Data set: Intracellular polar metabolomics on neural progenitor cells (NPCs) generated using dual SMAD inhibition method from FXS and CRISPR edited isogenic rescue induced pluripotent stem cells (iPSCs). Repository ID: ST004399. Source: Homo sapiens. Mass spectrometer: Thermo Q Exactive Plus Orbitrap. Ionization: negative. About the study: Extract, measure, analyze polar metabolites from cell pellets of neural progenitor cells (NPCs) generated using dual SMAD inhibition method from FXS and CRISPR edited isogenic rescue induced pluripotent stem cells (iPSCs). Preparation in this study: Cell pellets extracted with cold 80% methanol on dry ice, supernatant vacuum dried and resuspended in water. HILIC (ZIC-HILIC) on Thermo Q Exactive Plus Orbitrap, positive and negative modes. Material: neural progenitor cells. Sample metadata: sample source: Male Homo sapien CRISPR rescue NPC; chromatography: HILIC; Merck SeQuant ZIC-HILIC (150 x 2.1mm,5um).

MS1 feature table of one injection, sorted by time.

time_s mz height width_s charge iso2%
141 514.285 1.1e5 11 1 -
142 207.012 6.3e5 10 - -
142 127.075 1.3e5 10 - -
142 201.113 1.0e5 9 - -
142 367.155 1.4e5 8 1 -
143 149.060 2.6e5 7 - -
143 215.092 1.9e5 13 - -
143 116.070 1.4e5 41 - -
143 285.126 1.3e5 6 1 -
143 170.045 1.3e5 9 - -
143 154.086 1.2e5 9 - -
143 139.003 1.0e5 17 - -
143 207.066 9.2e4 10 - -
143 195.066 8.9e4 9 - -
143 431.229 8.7e4 9 - -
143 447.130 8.6e4 9 1 -
143 165.055 8.3e4 10 - -
144 301.121 1.3e5 9 1 -
145 556.234 5.3e5 5 1 -
145 171.102 2.4e5 21 - -
145 236.093 1.9e5 7 - -
145 157.086 1.5e5 44 - -
145 106.048 9.0e4 6 - -
145 181.061 8.6e4 7 - -
145 309.102 2.3e5 5 1 -
145 524.208 1.6e5 6 1 -
145 554.219 1.1e5 6 - -
146 134.050 4.3e5 16 - -
146 283.119 2.6e5 11 1 -
146 202.108 1.5e5 7 - -
146 193.061 9.2e4 11 - -
146 261.134 9.1e4 7 - -
146 227.093 8.6e4 10 - -
148 108.019 7.3e5 6 - -
148 175.062 7.0e5 10 - -
148 95.024 5.5e5 9 - -
148 76.003 4.5e5 6 - -
148 94.003 4.4e5 7 - -
148 160.051 4.2e5 10 - -
148 158.046 3.9e5 9 - -
148 135.066 3.7e5 6 - -
148 134.071 3.5e5 7 - -
148 97.039 3.3e5 10 - -
148 120.019 3.0e5 9 - -
148 162.077 2.8e5 10 - -
148 166.061 2.6e5 7 - -
148 191.057 2.5e5 9 - -
148 191.093 2.4e5 9 - -
148 174.066 2.4e5 10 - -
148 211.073 2.3e5 11 - -
148 137.046 2.2e5 4 - -
148 182.046 2.2e5 9 - -
148 132.019 2.1e5 10 - -
148 97.003 2.1e5 6 - -
148 199.073 2.0e5 6 - -
148 151.062 2.0e5 7 - -
148 98.035 1.9e5 7 - -
148 147.030 1.8e5 6 - -
148 115.050 1.8e5 6 - -
148 178.061 1.7e5 10 - -
148 142.040 1.7e5 9 - -
148 115.014 1.6e5 6 - -
148 118.004 1.6e5 9 - -
148 185.046 1.6e5 23 - -
148 140.046 1.5e5 9 - -
148 135.019 1.5e5 7 - -
148 218.068 1.4e5 6 - -
148 79.029 1.4e5 7 - -
148 162.030 1.4e5 9 - -
148 254.698 1.4e5 7 - -
148 144.019 1.2e5 7 - -
148 180.077 1.2e5 9 - -
148 121.003 1.2e5 7 - -
148 114.027 1.1e5 33 - -
148 218.104 1.1e5 6 - -
148 178.050 1.1e5 19 - -
148 149.082 1.1e5 6 - -
148 152.082 1.0e5 6 - -
148 168.041 9.7e4 7 - -
148 143.070 9.5e4 17 - -
148 125.071 8.9e4 10 - -
148 542.218 8.7e4 10 1 -
149 122.897 5.1e5 11 - -
149 134.041 3.8e5 13 - -
149 222.897 3.5e5 11 - -
149 224.894 3.4e5 11 - -
149 152.034 1.9e5 236 - -
149 213.963 1.8e5 10 - -
149 176.082 1.7e5 11 - -
149 94.992 1.3e5 14 - -
149 177.066 1.1e5 48 - -
149 155.045 1.1e5 48 - -
149 212.057 1.0e5 11 - -
149 90.026 1.0e5 20 - -
149 217.072 9.6e4 7 - -
149 93.045 9.2e4 9 - -
149 265.121 8.4e4 7 - -
150 166.887 2.1e5 9 - -
150 156.066 1.1e5 21 - -
150 766.538 9.3e4 6 - -
150 155.082 8.7e4 19 - -
152 134.051 4.6e5 23 - -
152 132.037 1.6e5 107 - -
152 137.023 1.6e5 53 - -
152 146.024 1.5e5 23 - -
152 206.996 1.3e5 9 - -
152 226.891 1.2e5 9 - -
152 179.082 9.5e4 11 - -
152 211.061 9.0e4 11 - -
153 169.097 5.9e5 117 - -
153 180.033 3.9e5 30 - -
153 111.044 1.2e5 64 - -
153 175.080 9.1e4 10 - -
153 148.039 8.9e4 10 - -
153 205.050 8.7e4 14 - -
153 195.905 8.5e4 6 - -
155 482.349 3.4e5 21 1 5
155 118.021 1.2e5 10 - -
156 108.019 8.6e5 6 - -
156 94.003 5.2e5 6 - -
156 76.003 5.1e5 4 - -
156 134.071 4.2e5 11 - -
156 135.055 4.0e5 6 - -
156 98.035 2.5e5 4 - -
156 97.003 2.4e5 4 - -
156 149.035 1.9e5 31 - -
156 124.015 1.2e5 13 - -
156 107.060 1.2e5 29 - -
156 242.068 1.0e5 4 - -
156 220.084 9.9e4 4 - -
156 226.084 8.4e4 4 - -
156 241.120 8.4e4 40 - -
158 149.000 1.9e5 11 - -
158 185.092 1.1e5 10 - -
158 140.071 1.0e5 31 - -
159 156.943 1.0e5 11 - -
160 134.051 3.4e5 10 - -
160 103.002 9.3e4 10 - -
160 90.970 8.2e4 6 - -
162 120.065 7.3e5 154 - -
162 135.055 4.9e5 23 - -
162 243.100 2.4e5 3 - -
162 197.092 1.6e5 147 - -
162 136.998 1.1e5 64 - -
162 146.045 1.1e5 46 - -
162 238.085 9.8e4 6 - -
162 195.066 9.6e4 20 - -
162 231.100 9.3e4 6 - -
162 231.088 8.9e4 6 - -
162 169.061 8.3e4 16 - -
163 134.041 4.1e5 14 - -
163 455.321 3.1e5 21 - -
163 132.041 1.6e5 14 - -
163 134.031 1.4e5 10 - -
163 134.056 1.2e5 11 - -
163 181.061 9.4e4 7 - -
163 118.021 9.3e4 9 - -
165 96.968 9.8e4 30 - -
166 134.052 3.5e5 16 - -
166 164.034 1.4e5 56 - -
166 153.055 1.1e5 17 - -
166 195.077 1.0e5 30 - -
166 96.984 9.5e4 30 - -
168 237.090 2.4e5 30 - -
168 108.032 1.6e5 31 - -
168 172.070 1.5e5 17 - -
168 115.029 1.4e5 14 - -
168 180.077 1.2e5 17 - -
168 165.055 1.1e5 7 - -
168 158.054 1.1e5 11 - -
168 123.066 1.1e5 16 - -
168 149.054 1.0e5 11 - -
168 144.037 9.0e4 7 - -
168 258.099 8.8e4 4 - -
169 189.041 1.2e5 21 - -
169 185.111 1.1e5 21 - -
169 217.091 8.9e4 7 - -
169 846.587 8.6e4 7 - -
169 136.053 8.5e4 21 - -
170 134.041 4.4e5 10 - -
170 207.066 1.2e5 30 - -
170 144.019 1.1e5 10 - -
170 190.061 9.3e4 17 - -
170 187.098 8.7e4 10 - -
172 209.045 1.6e5 31 - -
172 201.089 1.4e5 44 - -
172 121.003 1.2e5 30 - -
172 143.070 1.2e5 43 - -
172 188.038 8.9e4 14 - -
172 192.077 8.5e4 10 - -
172 207.077 8.3e4 9 - -
173 121.059 8.8e4 7 - -
175 99.019 8.4e5 16 - -
175 124.050 8.0e5 30 - -
175 98.948 2.9e5 7 - -
175 110.043 2.5e5 30 - -
175 176.082 2.1e5 19 - -
175 162.030 2.0e5 36 - -
175 98.035 1.9e5 29 - -
175 115.014 1.6e5 16 - -
